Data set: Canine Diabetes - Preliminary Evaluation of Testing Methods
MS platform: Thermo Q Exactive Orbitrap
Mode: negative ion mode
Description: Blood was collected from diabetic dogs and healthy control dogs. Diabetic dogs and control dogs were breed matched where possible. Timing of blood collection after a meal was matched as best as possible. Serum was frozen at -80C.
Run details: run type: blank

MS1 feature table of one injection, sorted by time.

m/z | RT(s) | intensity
199.805 | 888 | 2.5e4
269.212 | 888 | 3.2e4
223.028 | 889 | 7.1e4
241.056 | 889 | 6.6e4
507.122 | 889 | 6.4e4
810.566 | 889 | 5.7e4
75.008 | 889 | 2.5e4
240.059 | 889 | 1.2e5
899.494 | 889 | 8.6e4
800.544 | 889 | 6.3e4
508.123 | 889 | 3.6e4
90.980 | 889 | 3.1e4
145.931 | 889 | 2.7e4
876.499 | 890 | 4.5e4
345.186 | 890 | 7.2e4
811.569 | 890 | 3.3e4
285.065 | 890 | 3.2e4
311.202 | 890 | 3.2e4
187.062 | 890 | 5.1e4
135.031 | 890 | 4.0e4
202.073 | 890 | 3.8e4
210.078 | 890 | 2.8e4
149.047 | 890 | 1.1e5
91.030 | 890 | 1.1e5
194.974 | 890 | 4.3e4
190.073 | 890 | 4.2e4
169.052 | 890 | 3.5e4
146.036 | 890 | 3.3e4
162.842 | 890 | 2.9e4
213.089 | 890 | 2.8e4
191.094 | 890 | 2.6e4
137.047 | 890 | 2.6e4
90.009 | 890 | 1.2e5
89.014 | 890 | 2.7e4
146.055 | 890 | 2.6e4
846.563 | 891 | 2.8e4
110.044 | 891 | 3.2e4
297.243 | 891 | 3.0e4
925.509 | 892 | 1.0e5
339.200 | 892 | 9.0e4
